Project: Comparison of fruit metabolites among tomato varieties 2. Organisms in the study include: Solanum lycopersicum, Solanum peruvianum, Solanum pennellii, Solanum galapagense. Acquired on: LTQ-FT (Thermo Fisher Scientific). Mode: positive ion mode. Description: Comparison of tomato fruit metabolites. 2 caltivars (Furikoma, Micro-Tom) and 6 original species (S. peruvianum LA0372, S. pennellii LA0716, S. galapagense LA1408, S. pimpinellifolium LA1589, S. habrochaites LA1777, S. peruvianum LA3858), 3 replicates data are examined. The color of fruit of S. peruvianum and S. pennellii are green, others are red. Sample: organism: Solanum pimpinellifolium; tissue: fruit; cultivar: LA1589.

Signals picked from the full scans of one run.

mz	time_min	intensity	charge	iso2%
236.177	52.58	4.5e3	-	-
1253.540	52.61	8.8e3	-	-
609.310	52.61	7.6e3	-	-
609.137	52.61	3.7e3	-	-
599.412	52.64	2.8e4	1	-
617.422	52.64	1.8e4	-	-
810.398	52.64	1.4e4	-	-
982.639	52.64	1.1e4	-	-
1123.605	52.64	1.0e4	-	-
818.918	52.64	8.5e3	-	-
1103.707	52.67	8.8e3	-	-
376.023	52.67	6.0e3	-	-
810.575	52.70	8.4e3	-	-
610.214	52.70	6.9e3	-	-
1139.658	52.72	7.4e4	-	-
1254.538	52.72	7.7e3	-	-
810.382	52.72	6.5e3	-	-
452.395	52.75	6.0e3	-	-
830.602	52.78	1.3e4	-	-
609.241	52.84	8.1e3	-	-
628.502	52.84	6.2e3	-	-
378.020	52.84	5.0e3	-	-
377.047	52.87	5.1e3	-	-
990.639	52.90	1.7e4	-	-
600.420	52.90	1.1e4	-	-
539.613	52.90	9.5e3	-	-
359.750	52.90	9.0e3	-	-
469.343	52.90	6.6e3	-	-
308.001	52.93	2.3e4	-	-
415.449	52.93	7.7e3	-	-
376.050	52.93	4.9e3	-	-
377.042	52.96	7.9e4	-	-
379.039	52.96	7.5e4	-	-
1126.692	52.96	1.2e4	-	-
249.206	52.96	7.8e3	-	-
381.036	52.99	2.5e4	-	-
611.277	52.99	6.2e3	-	-
1140.662	53.02	5.1e4	-	-
235.176	53.02	9.7e3	-	-
1118.685	53.02	9.0e3	-	-
610.299	53.02	8.8e3	-	-
540.605	53.02	8.4e3	-	-
469.348	53.02	6.4e3	-	-
382.030	53.05	1.5e4	-	-
1008.652	53.05	8.8e3	-	-
378.041	53.08	3.4e4	-	-
607.266	53.11	2.1e4	-	-
415.198	53.11	1.1e4	-	-
237.188	53.11	8.7e3	-	-
309.998	53.14	2.5e4	-	-
1124.611	53.17	7.9e3	-	-
236.178	53.17	6.8e3	-	-
308.001	53.20	2.0e4	-	-
611.277	53.26	4.5e3	-	-
810.884	53.29	5.6e3	-	-
469.347	53.29	4.0e3	-	-
381.036	53.38	2.1e4	-	-
1124.722	53.38	6.1e3	-	-
816.514	53.41	7.3e3	-	-
236.187	53.41	6.5e3	-	-
615.511	53.41	4.7e3	-	-
308.001	53.44	2.6e4	-	-
794.561	53.44	1.4e4	-	-
235.176	53.44	1.1e4	-	-
800.540	53.44	9.3e3	-	-
408.254	53.48	2.3e4	-	-
808.597	53.48	1.7e4	-	-
810.378	53.48	6.9e3	-	-
777.531	53.48	4.7e3	-	-
815.511	53.54	1.7e4	-	-
1386.834	53.54	1.4e4	-	-
377.044	53.57	7.6e4	-	-
777.555	53.57	5.2e4	1	-
408.756	53.57	1.2e4	-	-
1103.720	53.57	7.3e3	-	-
615.500	53.60	7.6e4	1	-
796.529	53.60	1.4e4	2	-
615.488	53.60	1.2e4	-	-
235.185	53.60	6.0e3	-	-
799.537	53.63	2.4e4	-	-
1385.836	53.63	1.7e4	1	-
408.755	53.63	1.2e4	-	-
1132.745	53.63	9.9e3	-	-
1198.695	53.63	8.9e3	2	-
540.938	53.63	4.3e3	-	-
656.527	53.66	8.2e3	-	-
1123.747	53.66	5.9e3	-	-
611.278	53.72	5.2e3	-	-
282.280	53.78	1.6e4	-	-
376.050	53.81	4.5e3	-	-
609.291	53.85	2.7e4	-	-
382.030	53.85	1.4e4	-	-
380.041	53.85	6.1e3	-	-
470.358	53.88	9.4e3	-	-
828.586	53.88	9.0e3	-	-
469.347	53.88	7.1e3	-	-
236.184	53.91	8.7e4	-	-
833.541	53.91	8.4e3	-	-
1123.642	53.94	2.9e4	-	-
818.918	53.94	1.1e4	-	-
309.998	53.97	2.1e4	-	-
714.509	53.97	1.1e4	-	-
1140.615	53.97	7.0e3	-	-
810.881	53.97	6.3e3	-	-
810.436	54.00	6.4e3	-	-
811.402	54.03	8.1e3	-	-
1118.683	54.03	6.1e3	-	-
235.139	54.03	4.0e3	-	-
381.036	54.06	2.1e4	-	-
1254.546	54.06	8.5e3	-	-
236.178	54.06	8.3e3	-	-
844.581	54.09	2.2e4	1	-
469.348	54.12	9.3e3	-	-
609.311	54.15	5.4e3	-	-
541.282	54.21	1.4e4	-	-
964.625	54.21	1.2e4	-	-
539.615	54.21	1.0e4	-	-
1140.617	54.21	6.8e3	-	-
1124.646	54.24	2.1e4	-	-
266.233	54.24	1.1e4	-	-
269.809	54.24	7.6e3	-	-
380.043	54.24	7.4e3	-	-
308.001	54.27	2.3e4	-	-
1141.663	54.27	2.2e4	1	-
1123.717	54.30	9.2e3	-	-
610.214	54.30	7.2e3	-	-
811.402	54.30	5.7e3	-	-
235.175	54.30	5.1e3	-	-
376.023	54.33	4.8e3	-	-
359.747	54.36	6.8e3	-	-
609.312	54.39	4.3e3	-	-
376.050	54.42	3.9e3	-	-
611.277	54.45	5.3e3	-	-
236.184	54.48	8.2e4	1	-
1118.685	54.48	5.9e3	-	-
382.030	54.51	1.6e4	-	-
1125.649	54.51	1.1e4	-	-
311.995	54.51	7.2e3	-	-
818.918	54.51	6.9e3	-	-
236.178	54.51	6.4e3	-	-
608.269	54.51	5.8e3	-	-
1101.660	54.51	5.7e3	-	-
378.020	54.51	4.7e3	-	-
189.016	54.51	4.2e3	-	-
379.039	54.54	7.7e4	-	-
1123.718	54.54	1.0e4	1	-
1167.191	54.54	8.3e3	-	-
540.939	54.54	6.7e3	-	-
309.998	54.57	2.4e4	-	-
1132.744	54.61	1.4e4	1	-
1124.607	54.61	6.5e3	-	-
714.578	54.64	7.5e3	-	-
415.198	54.70	8.2e3	-	-
610.262	54.70	6.1e3	-	-
714.537	54.73	4.2e4	1	-
397.267	54.73	1.9e4	2	-
1323.833	54.73	1.2e4	-	-
1126.692	54.73	1.1e4	-	-
470.358	54.73	1.0e4	-	-
309.998	54.77	2.6e4	-	-
1428.096	54.77	1.8e4	1	-
1142.667	54.80	8.8e3	-	-
235.176	54.83	7.6e3	-	-
1124.721	54.83	7.6e3	-	-
1140.618	54.83	6.6e3	-	-
715.572	54.83	6.6e3	-	-
1167.694	54.86	1.4e4	-	-
1322.833	54.89	1.1e4	-	-
736.538	54.93	1.3e4	-	-
540.939	54.96	6.4e3	-	-
376.050	55.02	7.4e3	-	-
810.376	55.05	3.8e4	2	-
381.036	55.05	3.5e4	-	-
541.619	55.05	2.5e4	-	-
545.945	55.05	2.2e4	-	-
1495.805	55.05	1.7e4	-	-
359.750	55.05	1.7e4	-	-
843.456	55.05	1.1e4	-	-
541.612	55.05	8.1e3	-	-
610.303	55.08	1.8e4	-	-
609.311	55.08	1.5e4	-	-
553.602	55.10	4.8e4	-	-
415.451	55.10	2.4e4	-	-
553.936	55.10	1.9e4	-	-
810.448	55.10	1.8e4	-	-
415.199	55.16	2.8e4	-	-
540.604	55.16	2.7e4	-	-
235.184	55.16	1.5e4	-	-
1361.262	55.16	1.2e4	-	-
376.023	55.16	7.2e3	-	-
609.293	55.18	7.9e4	-	-
553.263	55.18	5.4e4	3	-
1101.703	55.18	5.1e4	-	-
810.435	55.18	3.0e4	1	-
1217.572	55.18	2.0e4	-	-
1080.557	55.18	1.8e4	-	-
1114.557	55.18	1.7e4	-	-
312.999	55.18	1.4e4	-	-
553.588	55.18	8.5e3	-	-
810.469	55.18	6.7e3	-	-
313.993	55.21	1.5e4	-	-
311.998	55.21	9.3e3	-	-
267.951	55.23	2.8e4	-	-
415.701	55.23	5.9e3	-	-
308.978	55.26	6.7e3	-	-
534.940	55.28	8.7e3	-	-
548.274	55.31	5.8e3	-	-
307.991	55.31	5.7e3	-	-
265.955	55.36	4.5e4	-	-
267.952	55.39	5.2e4	-	-
1115.573	55.44	9.5e3	-	-
415.450	55.44	7.0e3	-	-
811.452	55.44	3.8e3	-	-
269.948	55.46	1.6e4	-	-
830.397	55.46	1.5e4	-	-
1103.722	55.46	1.2e4	-	-
309.987	55.46	6.6e3	-	-
810.962	55.46	5.8e3	-	-
1114.547	55.49	9.0e3	-	-
308.009	55.52	3.6e3	-	-
553.935	55.54	1.2e4	-	-
308.004	55.57	3.5e4	-	-
267.951	55.59	5.7e4	-	-
810.381	55.62	4.6e4	-	-
810.898	55.64	5.6e4	-	-
609.242	55.64	1.1e4	1	-
308.978	55.67	7.2e3	-	-
579.271	55.69	8.3e3	-	-
547.937	55.75	1.0e4	-	-
312.005	55.75	5.0e3	-	-
1115.021	55.75	3.6e3	-	-
810.433	55.77	2.9e4	2	-
313.992	55.77	1.8e4	-	-
611.278	55.77	1.2e4	-	-
266.957	55.77	1.1e4	-	-
810.346	55.77	9.1e3	-	-
1123.641	55.77	7.8e3	-	-
376.039	55.80	5.8e4	-	-
553.264	55.80	4.5e4	-	-
267.951	55.82	6.0e4	-	-
269.948	55.82	1.8e4	-	-
415.199	55.82	1.4e4	-	-
309.988	55.82	7.3e3	-	-
811.454	55.82	5.5e3	-	-
553.243	55.85	3.6e3	-	-
810.466	55.87	6.0e3	-	-
378.036	55.93	6.3e4	-	-
236.184	55.93	3.4e4	-	-
810.846	55.95	4.5e3	-	-
1140.666	55.98	9.9e3	-	-
612.292	56.00	1.1e4	-	-
377.042	56.00	8.3e3	-	-
540.604	56.00	6.0e3	-	-
818.396	56.00	4.5e3	-	-
266.957	56.03	7.4e3	-	-
267.951	56.05	5.6e4	-	-
812.933	56.08	6.3e3	-	-
1114.573	56.11	8.6e3	-	-
810.967	56.11	4.6e3	-	-
1080.556	56.16	6.4e3	-	-
236.184	56.29	3.7e4	-	-
811.384	56.29	1.6e4	-	-
553.253	56.29	1.1e4	-	-
379.039	56.29	1.0e4	-	-
821.911	56.29	5.9e3	-	-
811.451	56.29	4.6e3	-	-
269.945	56.29	3.6e3	-	-
1219.573	56.31	8.5e3	-	-
312.999	56.34	1.8e4	-	-
553.932	56.34	1.4e4	-	-
1115.564	56.34	1.3e4	-	-
1361.773	56.34	1.0e4	-	-
625.279	56.36	1.1e4	-	-
541.283	56.36	8.5e3	-	-
835.415	56.36	7.8e3	-	-
312.005	56.36	4.4e3	-	-
810.436	56.39	2.4e4	-	-
359.744	56.39	8.1e3	-	-
1124.645	56.39	4.9e3	-	-
380.028	56.47	4.2e3	-	-
267.951	56.52	8.0e4	-	-
378.036	56.52	6.4e4	-	-
540.613	56.52	5.3e4	3	-
236.184	56.52	4.3e4	-	-
269.948	56.52	3.0e4	-	-
313.993	56.52	2.1e4	-	-
415.199	56.52	2.0e4	-	-
415.449	56.52	1.9e4	-	-
830.396	56.52	1.5e4	-	-
819.918	56.52	1.3e4	-	-
269.811	56.52	1.2e4	-	-
539.623	56.52	1.1e4	-	-
311.999	56.52	9.2e3	-	-
641.273	56.52	8.6e3	-	-
811.903	56.54	1.6e4	-	-
235.185	56.54	4.7e3	-	-
265.955	56.65	7.6e4	-	-
811.388	56.65	2.1e4	-	-
1118.733	56.65	1.3e4	-	-
553.934	56.65	7.9e3	-	-
540.604	56.67	5.6e3	-	-
1125.698	56.72	9.6e3	-	-
1219.566	56.80	7.0e3	-	-
235.183	56.83	2.1e4	-	-
1119.730	56.83	1.2e4	-	-
312.999	56.85	1.5e4	-	-
